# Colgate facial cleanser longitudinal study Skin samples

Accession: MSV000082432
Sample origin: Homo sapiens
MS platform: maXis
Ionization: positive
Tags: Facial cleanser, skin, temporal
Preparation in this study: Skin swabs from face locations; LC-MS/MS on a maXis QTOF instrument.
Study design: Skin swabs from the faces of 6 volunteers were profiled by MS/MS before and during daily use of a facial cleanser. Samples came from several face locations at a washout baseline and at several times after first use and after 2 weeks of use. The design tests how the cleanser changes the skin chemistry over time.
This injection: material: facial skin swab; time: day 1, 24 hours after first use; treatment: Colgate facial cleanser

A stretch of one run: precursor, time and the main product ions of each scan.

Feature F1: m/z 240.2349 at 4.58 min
95.0886	20%;
147.1149	10%;
156.0128	11%;
163.0777	31%;
167.0678	13%;
167.1367	13%;
197.1519	11%;
205.0817	14%;
223.2080	13%;
227.1205	24%;
240.2351	100%

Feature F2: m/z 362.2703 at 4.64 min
156.0960	17%;
187.1143	10%;
223.1248	8%;
231.1522	10%;
240.1028	13%;
240.2302	100%;
241.2350	18%;
242.2475	10%;
257.0813	10%;
262.2083	12%;
270.1697	13%;
278.1822	11%;
293.1985	11%;
307.2702	16%;
332.2337	8%;
355.2656	12%;
357.2415	11%;
360.1819	12%

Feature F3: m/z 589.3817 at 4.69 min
84.0902	12%;
85.1010	24%;
111.0821	13%;
113.1343	16%;
139.1464	21%;
169.0043	12%;
179.0724	26%;
193.0898	32%;
195.2097	12%;
207.1053	54%;
208.1083	30%;
221.1195	57%;
233.1558	12%;
236.1415	13%;
277.1842	100%;
278.1894	42%;
281.2238	11%;
351.1482	11%

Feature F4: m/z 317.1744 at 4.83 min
95.0900	31%;
104.9600	21%;
105.0340	29%;
113.1311	24%;
149.0642	66%;
150.0606	14%;
151.1061	24%;
193.0854	14%;
213.2172	16%;
221.1249	21%;
225.1154	14%;
240.1306	21%;
243.9613	20%;
255.1259	12%;
277.1823	13%;
279.2307	29%;
299.1684	100%;
300.1725	25%

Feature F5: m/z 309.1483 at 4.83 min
109.0619	10%;
110.1017	18%;
145.0994	17%;
151.1445	17%;
159.0755	13%;
185.0942	14%;
191.1745	15%;
199.1257	12%;
211.1704	14%;
235.0785	14%;
267.0972	9%;
273.1480	12%;
273.1909	10%;
273.2029	11%;
285.0304	14%;
290.1904	13%;
307.1616	12%;
309.1514	100%

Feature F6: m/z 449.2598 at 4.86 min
175.0751	24%;
178.0530	24%;
181.0897	28%;
189.1620	18%;
193.0845	20%;
201.1408	16%;
223.9887	23%;
335.1751	16%;
370.2413	22%;
372.9613	18%;
387.1601	17%;
388.1626	18%;
400.1352	18%;
407.1426	19%;
431.2263	22%;
431.2515	24%;
447.2775	39%;
449.2576	100%

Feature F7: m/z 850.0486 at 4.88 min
221.9503	6%;
245.9429	13%;
248.9135	12%;
281.1417	5%;
299.9258	9%;
319.9298	5%;
328.9793	7%;
399.2875	5%;
523.9541	15%;
543.9848	5%;
563.9620	14%;
655.9844	6%;
675.9777	19%;
808.0009	100%;
809.0005	21%;
810.0099	5%;
848.0732	5%;
850.0489	53%

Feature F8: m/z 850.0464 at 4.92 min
245.9378	3%;
319.9386	4%;
523.9553	5%;
543.9716	3%;
563.9767	6%;
655.9799	4%;
675.9803	15%;
808.0012	100%;
809.0009	15%;
850.0472	46%

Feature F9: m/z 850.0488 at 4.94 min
248.9205	5%;
299.9296	4%;
359.9430	3%;
431.9452	5%;
523.9531	4%;
543.9554	4%;
563.9667	6%;
675.9858	11%;
808.0049	100%;
809.0093	25%;
810.0214	4%;
850.0545	37%

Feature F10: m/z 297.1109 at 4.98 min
95.0825	16%;
111.1129	14%;
125.1353	14%;
142.9358	17%;
169.0913	19%;
177.1640	14%;
179.1132	13%;
181.1222	27%;
219.2124	15%;
227.1195	10%;
257.0689	11%;
257.2479	32%;
259.1671	14%;
261.2345	23%;
277.2057	15%;
278.1257	16%;
280.2621	95%;
297.1109	100%

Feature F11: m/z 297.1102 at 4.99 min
103.0760	27%;
107.0477	49%;
112.1155	26%;
137.1371	17%;
139.1465	19%;
161.1275	18%;
162.8474	20%;
163.1402	17%;
186.1230	20%;
203.1429	21%;
237.1123	19%;
255.2328	47%;
275.2531	26%;
278.1554	30%;
279.1285	21%;
279.1910	19%;
295.1836	26%;
297.1083	100%

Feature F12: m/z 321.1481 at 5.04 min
107.0728	13%;
161.0932	16%;
165.0837	6%;
191.1390	15%;
283.2873	10%;
302.2039	10%;
303.1776	15%;
318.1985	11%;
319.1129	18%;
319.1976	13%;
321.1465	100%

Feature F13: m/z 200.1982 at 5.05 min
159.1371	9%;
183.1692	2%;
200.1994	100%

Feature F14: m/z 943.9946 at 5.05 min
235.1326	59%;
240.1033	78%;
253.0287	84%;
259.0634	87%;
272.2532	80%;
321.1497	77%;
322.1644	71%;
344.1767	58%;
367.2495	64%;
395.1479	100%;
405.2988	55%;
421.2130	78%;
607.2414	59%;
626.3079	62%;
670.3602	57%;
673.2563	59%;
687.3882	90%;
716.4600	58%

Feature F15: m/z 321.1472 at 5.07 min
117.0519	11%;
145.0866	16%;
153.1595	16%;
196.2269	9%;
213.1967	14%;
216.1128	17%;
261.2337	9%;
263.1790	15%;
274.1546	14%;
287.1594	12%;
301.1989	3%;
303.1843	11%;
318.1271	6%;
319.1480	14%;
319.1787	19%;
319.2378	15%;
321.1443	100%

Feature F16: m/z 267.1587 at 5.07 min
99.0416	85%;
167.1093	91%;
169.1118	100%;
176.1177	82%;
191.1766	100%;
209.1193	57%;
209.2250	69%;
233.1896	85%;
237.0815	58%;
239.0298	45%;
249.1504	69%;
265.1400	62%

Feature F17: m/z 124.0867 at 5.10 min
107.0841	10%;
124.0870	100%

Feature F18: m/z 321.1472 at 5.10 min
89.0582	15%;
99.0450	13%;
109.0633	13%;
117.0553	17%;
180.0731	6%;
199.1629	9%;
210.1059	16%;
233.0119	11%;
239.2191	15%;
257.1902	12%;
277.2134	17%;
279.2267	12%;
287.2131	9%;
301.1732	8%;
303.2829	14%;
305.1193	10%;
321.1441	100%

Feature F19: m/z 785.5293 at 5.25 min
268.2641	85%;
269.2680	12%;
371.3278	100%;
372.3285	21%

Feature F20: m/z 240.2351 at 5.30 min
121.1003	92%;
133.0859	100%;
137.1353	90%;
195.1452	65%;
222.1098	76%;
223.2056	86%

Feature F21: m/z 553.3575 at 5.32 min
83.0895	20%;
97.1049	17%;
111.1171	90%;
125.1346	29%;
139.1507	100%;
169.1616	19%;
192.1159	18%;
193.0853	95%;
195.2111	19%;
200.1998	24%;
207.1034	91%;
220.1014	17%;
235.1352	28%;
277.1813	67%;
278.1830	24%;
295.1783	22%;
309.2112	17%;
505.3441	20%

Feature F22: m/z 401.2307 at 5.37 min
97.0997	13%;
107.0689	85%;
124.9928	10%;
179.1504	14%;
187.0275	70%;
201.0870	13%;
248.1840	11%;
261.2395	100%;
262.2447	20%;
292.2050	11%;
305.2689	39%;
321.2902	10%;
341.2065	61%;
342.2017	20%;
343.1612	12%;
361.1816	9%;
380.1848	9%;
399.2005	11%

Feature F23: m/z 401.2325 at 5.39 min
99.0754	9%;
107.0709	63%;
113.1284	9%;
127.0788	14%;
163.0762	13%;
187.0272	39%;
189.0251	21%;
261.2424	100%;
262.2495	19%;
285.2258	9%;
295.2198	8%;
305.2715	15%;
322.2813	8%;
341.1985	46%;
379.1851	9%;
397.1946	13%;
399.2574	14%;
399.3367	8%

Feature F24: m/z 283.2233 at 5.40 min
101.0581	10%;
127.1142	13%;
175.0959	10%;
197.1897	9%;
207.2060	2%;
219.2083	8%;
237.2158	8%;
241.2229	8%;
265.1448	9%;
283.2263	100%

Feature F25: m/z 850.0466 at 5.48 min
175.9901	4%;
227.9281	3%;
236.9614	4%;
246.9245	3%;
319.9337	7%;
320.9126	3%;
431.9498	4%;
543.9553	5%;
563.9636	6%;
675.9817	13%;
808.0024	100%;
809.0034	19%;
850.0443	34%

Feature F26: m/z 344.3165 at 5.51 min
99.0417	18%;
109.0994	17%;
149.0507	15%;
163.0765	37%;
240.2338	100%;
241.2348	18%;
244.9503	21%;
251.1357	19%;
276.2642	19%;
278.2839	18%;
288.2680	16%;
303.0247	22%;
308.2929	60%;
309.2061	17%;
309.2985	37%;
325.2277	16%;
326.2983	37%;
328.2269	17%

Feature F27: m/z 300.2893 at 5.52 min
99.0407	6%;
99.1162	6%;
104.0725	11%;
109.1008	6%;
111.1195	7%;
117.0582	9%;
122.1053	4%;
212.2097	5%;
242.2073	6%;
282.2802	5%;
283.2863	5%;
300.2925	100%

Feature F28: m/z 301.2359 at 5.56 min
85.0684	11%;
117.0555	38%;
123.1187	14%;
133.1050	10%;
203.1450	13%;
205.1271	14%;
212.1743	9%;
217.1963	15%;
239.1140	11%;
247.2397	10%;
252.2654	11%;
265.2217	7%;
282.2738	45%;
283.2256	12%;
283.2824	26%;
284.1916	7%;
284.2638	11%;
301.2374	100%

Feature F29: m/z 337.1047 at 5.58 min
107.0395	69%;
143.0916	72%;
143.1136	96%;
151.1120	71%;
153.1302	67%;
165.1161	80%;
219.1283	65%;
235.0591	60%;
240.2247	74%;
245.1816	67%;
249.1062	100%;
259.1565	61%;
284.1978	64%;
318.2148	49%;
320.2157	80%;
334.3645	23%;
335.2243	52%;
335.2885	44%

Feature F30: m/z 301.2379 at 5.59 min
86.0623	4%;
106.0385	3%;
117.0498	6%;
169.9965	4%;
211.1990	4%;
252.2639	10%;
253.2726	4%;
264.2666	15%;
265.2506	3%;
282.2776	100%;
283.2793	32%;
284.2861	5%;
299.1901	5%

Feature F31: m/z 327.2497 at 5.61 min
113.0571	13%;
235.2116	4%;
237.2208	13%;
243.0947	9%;
250.9968	7%;
282.2794	7%;
285.2841	9%;
290.1925	9%;
291.1956	6%;
291.2344	9%;
295.2347	13%;
309.1991	7%;
310.2410	6%;
325.1454	9%;
325.2545	13%;
327.2488	100%

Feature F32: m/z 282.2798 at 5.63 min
93.0731	22%;
133.0569	19%;
180.1567	29%;
211.2139	19%;
219.1344	12%;
239.1194	12%;
243.2373	12%;
264.2701	30%;
265.2177	17%;
266.2326	17%;
282.2815	100%

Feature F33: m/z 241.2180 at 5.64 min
85.1059	99%;
111.1165	63%;
143.1050	57%;
201.2041	63%;
205.1948	100%;
223.2227	66%;
241.2154	65%

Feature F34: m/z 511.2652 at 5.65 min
211.1324	3%;
371.2756	100%;
372.2765	25%;
373.2772	5%;
451.2323	13%;
452.2426	4%;
453.2365	6%;
473.2106	5%

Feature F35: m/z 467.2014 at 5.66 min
85.0608	5%;
127.0793	6%;
199.1525	9%;
249.1891	7%;
250.1487	8%;
255.1757	7%;
273.1726	6%;
274.1751	6%;
299.1913	6%;
317.1975	9%;
328.2591	6%;
361.2328	8%;
371.2874	5%;
379.1842	6%;
387.2443	42%;
388.2505	13%;
389.2441	6%;
467.1982	100%

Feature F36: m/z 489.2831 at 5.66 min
89.0603	8%;
92.0593	8%;
133.0874	8%;
221.1352	6%;
239.1532	6%;
275.1580	9%;
289.2267	12%;
349.2960	100%;
350.2982	30%;
351.3014	9%;
393.3066	7%;
394.3319	12%;
410.3570	17%;
411.2083	7%;
412.3615	7%;
434.2788	8%;
455.3091	7%;
469.3224	7%

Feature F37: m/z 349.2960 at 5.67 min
89.0626	17%;
107.0671	20%;
133.0741	37%;
155.1720	12%;
172.0460	16%;
177.1118	9%;
178.1135	11%;
179.7990	6%;
195.1254	100%;
196.1308	13%;
199.2087	12%;
243.2243	19%;
244.2296	15%;
253.2033	9%;
289.1519	5%;
294.2385	17%

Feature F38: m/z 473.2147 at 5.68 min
133.0841	9%;
151.0973	4%;
156.1831	3%;
177.1128	4%;
239.1485	23%;
243.2319	8%;
287.2595	5%;
369.2523	4%;
393.3220	100%;
394.3273	34%;
395.3323	4%;
473.2170	61%

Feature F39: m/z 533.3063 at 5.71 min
121.1008	12%;
133.0859	25%;
161.1359	11%;
165.0882	8%;
177.1124	20%;
199.2153	13%;
280.1479	11%;
297.0646	8%;
319.1559	12%;
349.2323	12%;
393.3242	100%;
394.3176	25%;
395.3505	9%;
439.3575	8%;
454.3779	13%;
455.3569	11%;
473.2942	11%;
531.2878	16%

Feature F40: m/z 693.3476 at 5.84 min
133.0874	2%;
177.1163	1%;
287.2606	3%;
371.2438	1%;
393.3117	1%;
459.2761	2%;
529.3657	1%;
573.3953	12%;
574.4053	4%;
591.4149	3%;
592.4230	2%;
593.4164	4%;
594.4150	1%;
613.4513	17%;
614.4667	4%;
615.4648	2%;
691.3893	1%;
693.3459	100%

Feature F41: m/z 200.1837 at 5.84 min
97.1008	37%;
114.0870	9%;
128.1089	60%;
129.1553	10%;
140.1058	34%;
142.1219	73%;
157.1280	46%;
170.1540	31%;
181.1230	43%;
181.1578	71%;
182.1607	100%;
196.1687	33%;
198.1814	14%

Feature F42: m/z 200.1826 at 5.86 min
156.1462	89%;
163.1410	85%;
181.1550	97%;
183.1371	100%

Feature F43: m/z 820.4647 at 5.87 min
169.1210	16%;
203.1763	13%;
296.2952	100%;
341.2641	73%;
363.3320	11%;
399.3580	43%;
400.3807	14%;
417.1056	12%;
421.2313	45%;
422.3370	13%;
439.3152	12%;
443.2069	29%;
445.9734	12%;
642.2495	14%;
723.4838	51%;
724.4841	45%;
737.5206	14%;
739.6173	12%

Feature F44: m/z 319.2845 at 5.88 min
89.0580	67%;
95.0830	17%;
107.0826	13%;
114.1447	20%;
133.0811	15%;
135.1153	23%;
151.0963	100%;
152.0962	16%;
153.1045	12%;
170.2004	17%;
195.2165	24%;
225.2166	16%;
273.1830	35%;
273.2108	6%;
274.1906	14%;
301.2528	12%;
302.2092	14%;
303.2436	20%

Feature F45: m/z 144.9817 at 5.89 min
103.9574	54%;
121.9651	52%;
144.9801	100%

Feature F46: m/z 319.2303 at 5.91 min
127.0737	9%;
131.0649	11%;
151.1076	16%;
168.0699	8%;
207.1747	8%;
231.1105	12%;
245.1961	10%;
271.1720	10%;
273.1866	100%;
274.1892	15%;
275.2328	10%;
277.2002	4%;
278.9910	3%;
317.2027	20%;
319.2287	35%

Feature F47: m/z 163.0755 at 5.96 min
105.0326	20%;
107.0487	19%;
138.9692	6%;
163.0777	100%

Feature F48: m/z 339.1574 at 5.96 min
117.0516	14%;
137.0624	14%;
142.9367	11%;
161.1324	10%;
169.0828	11%;
178.1642	9%;
237.1406	17%;
257.2408	11%;
260.0660	17%;
278.2398	3%;
291.1943	14%;
294.2171	11%;
295.2233	7%;
334.1447	9%;
337.1098	29%;
337.2482	13%;
339.1588	100%

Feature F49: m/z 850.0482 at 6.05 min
175.9886	3%;
227.9311	5%;
245.9329	3%;
299.9276	5%;
319.9297	5%;
469.9543	3%;
543.9578	8%;
544.9575	3%;
563.9656	4%;
655.9760	3%;
675.9910	13%;
807.9998	100%;
809.0016	16%;
850.0424	31%

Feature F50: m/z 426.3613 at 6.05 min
91.0524	4%;
97.0690	4%;
198.1952	3%;
200.1720	3%;
217.1951	3%;
236.1294	4%;
239.1256	4%;
271.2375	3%;
307.2655	55%;
309.2654	6%;
315.2296	3%;
322.3116	15%;
323.3173	5%;
364.2331	3%;
424.2514	4%;
424.3417	4%;
424.3774	3%;
426.3572	100%

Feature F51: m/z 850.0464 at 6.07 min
236.9618	5%;
245.9342	4%;
272.2664	3%;
299.9257	4%;
319.9397	4%;
328.9651	4%;
543.9725	3%;
563.9805	4%;
655.9698	9%;
675.9812	15%;
807.9998	100%;
809.0000	16%;
850.0496	32%

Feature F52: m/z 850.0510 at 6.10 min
216.9559	6%;
245.9374	4%;
281.0653	3%;
297.9378	4%;
359.9501	4%;
431.9528	4%;
471.9658	4%;
523.9689	5%;
543.9677	5%;
563.9698	6%;
583.9680	4%;
655.9853	7%;
675.9753	10%;
676.9775	4%;
808.0026	100%;
809.0045	24%;
810.0174	4%;
850.0477	41%

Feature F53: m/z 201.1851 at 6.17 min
103.0758	55%;
201.1817	100%

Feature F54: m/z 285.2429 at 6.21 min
93.0720	9%;
139.1085	18%;
153.1305	26%;
169.1134	33%;
187.0775	28%;
240.2271	15%;
243.2307	8%;
249.2219	73%;
264.9713	4%;
267.0951	7%;
267.1898	10%;
267.2285	100%;
268.2349	39%;
269.0345	10%

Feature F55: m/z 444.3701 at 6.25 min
221.1498	8%;
229.9409	11%;
245.1932	11%;
258.1952	9%;
284.1291	3%;
297.2125	11%;
303.2481	10%;
311.2119	10%;
323.1453	7%;
337.1375	12%;
375.1118	8%;
385.3042	7%;
397.1579	3%;
399.1538	8%;
413.1568	5%;
415.0899	13%;
429.3424	5%;
444.3736	100%

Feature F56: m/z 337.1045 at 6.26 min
93.0751	5%;
173.0130	8%;
192.0968	8%;
195.1388	5%;
256.1771	6%;
273.1012	9%;
275.0912	12%;
279.2269	6%;
309.2424	4%;
314.1371	7%;
320.2589	5%;
330.1598	9%;
335.0497	5%;
335.1218	15%;
335.2174	6%;
335.2734	10%;
335.3051	9%;
337.1008	100%

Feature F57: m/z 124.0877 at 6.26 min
124.0845	100%;
124.4037	4%

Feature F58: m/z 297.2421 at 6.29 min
113.0618	18%;
133.1038	11%;
149.1345	12%;
151.1455	11%;
162.1278	11%;
165.1294	11%;
165.1611	12%;
177.1720	12%;
205.1557	15%;
231.2083	11%;
237.2182	12%;
243.2038	11%;
245.1141	16%;
261.2182	16%;
277.2202	27%;
279.2355	100%;
295.1494	11%;
297.2389	55%

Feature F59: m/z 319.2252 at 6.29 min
155.0822	9%;
176.1458	12%;
202.2187	8%;
240.1367	12%;
257.2095	8%;
259.2092	11%;
261.1461	8%;
286.2515	10%;
301.2257	18%;
319.2214	100%

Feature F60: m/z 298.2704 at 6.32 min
87.0419	13%;
110.1033	19%;
125.0792	8%;
156.1393	8%;
165.1293	8%;
165.1653	13%;
167.1407	19%;
251.2329	9%;
257.2523	19%;
261.2299	8%;
262.2266	10%;
265.0204	11%;
275.2562	9%;
279.2298	100%;
280.2334	25%;
281.2390	12%;
282.2775	10%;
298.2699	56%

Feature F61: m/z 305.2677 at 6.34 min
81.0733	35%;
86.1072	38%;
89.0579	85%;
123.1152	21%;
133.0855	70%;
151.0959	87%;
193.2022	21%;
205.1598	23%;
229.2061	20%;
243.1810	20%;
245.0893	18%;
245.2231	20%;
249.1434	37%;
263.1938	28%;
286.2396	42%;
287.0963	18%;
289.2411	28%;
305.2713	100%

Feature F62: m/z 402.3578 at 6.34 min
85.0304	12%;
140.1147	10%;
172.1462	10%;
184.1727	12%;
217.1462	11%;
271.0863	16%;
281.2452	56%;
282.2464	16%;
283.2595	100%;
284.2614	15%;
284.2811	14%;
298.3050	11%;
313.2390	10%;
321.1698	9%;
361.1861	13%;
400.1485	9%;
400.3369	91%;
402.3630	99%

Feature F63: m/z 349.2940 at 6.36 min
85.0994	15%;
121.0823	19%;
133.0858	60%;
151.0953	21%;
166.0789	11%;
169.0895	17%;
195.1178	63%;
196.1344	9%;
207.0963	24%;
207.1388	6%;
247.1687	14%;
255.2154	11%;
268.1718	14%;
297.1583	13%;
331.2673	15%;
333.2534	16%;
347.1945	14%;
349.2979	100%

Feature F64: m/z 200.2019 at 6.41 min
85.0673	17%;
139.1085	7%;
181.1599	10%;
200.2038	100%

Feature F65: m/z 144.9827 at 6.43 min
86.1147	2%;
100.0769	9%;
121.9657	44%;
122.9725	7%;
131.9595	22%;
144.9808	100%

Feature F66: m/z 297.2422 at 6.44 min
109.1029	35%;
111.0844	25%;
127.0754	18%;
137.0973	27%;
147.1192	16%;
153.0902	16%;
153.1309	26%;
159.1212	22%;
221.2232	17%;
253.2094	21%;
257.2538	19%;
261.2281	21%;
269.1858	24%;
277.1726	23%;
277.2491	25%;
279.2314	100%;
280.2480	30%;
295.1882	17%

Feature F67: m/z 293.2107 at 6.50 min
183.1330	77%;
195.1796	80%;
215.1830	62%;
275.1974	100%;
277.2213	84%

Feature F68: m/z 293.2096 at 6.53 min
120.0897	100%;
142.1320	35%;
167.1095	86%;
173.1328	69%;
252.2360	75%;
291.1888	97%

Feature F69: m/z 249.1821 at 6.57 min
153.0843	11%;
173.1290	13%;
213.1245	14%;
233.1870	14%;
249.1792	100%

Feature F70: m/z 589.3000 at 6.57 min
133.0891	3%;
149.0546	3%;
191.1856	3%;
239.0848	5%;
289.2207	3%;
306.2350	3%;
307.2339	4%;
327.2089	6%;
351.2286	3%;
427.2066	3%;
469.3356	7%;
470.3581	4%;
507.3095	4%;
509.4067	13%;
510.3970	6%;
565.4220	3%;
587.4846	3%;
589.2975	100%

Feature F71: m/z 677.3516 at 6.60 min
87.0478	9%;
97.0667	9%;
167.1480	8%;
178.0691	8%;
275.2210	8%;
279.1586	7%;
295.2252	7%;
323.1391	7%;
325.2770	14%;
326.2809	10%;
381.1660	7%;
498.3886	10%;
557.4020	19%;
597.4781	10%;
598.4398	12%;
642.4417	7%;
675.4595	11%;
677.3526	100%

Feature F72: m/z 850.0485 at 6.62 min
283.2871	4%;
299.9293	5%;
317.9404	4%;
325.2751	8%;
369.3030	9%;
449.2453	5%;
451.9630	7%;
471.2393	7%;
471.9468	7%;
543.9630	6%;
583.9683	5%;
675.9809	10%;
751.5262	13%;
752.5247	7%;
808.0033	100%;
809.0062	23%;
809.9960	6%;
850.0485	52%

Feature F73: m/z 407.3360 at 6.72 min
89.0629	12%;
113.1338	14%;
123.1138	15%;
133.0843	32%;
177.1105	9%;
193.1591	8%;
195.1179	14%;
211.1340	11%;
239.1445	39%;
239.2438	27%;
240.1445	9%;
309.2829	8%;
329.2520	9%;
351.1859	9%;
383.1845	8%;
391.3573	9%;
405.2983	7%;
407.3401	100%

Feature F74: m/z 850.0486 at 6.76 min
157.0856	5%;
247.9294	5%;
292.9234	5%;
299.9355	5%;
319.9286	5%;
411.9453	5%;
413.3230	11%;
457.3418	6%;
471.2302	5%;
496.9773	4%;
543.9566	6%;
563.9572	8%;
675.9869	14%;
676.9933	4%;
808.0002	100%;
809.0021	13%;
810.0131	5%;
850.0437	37%
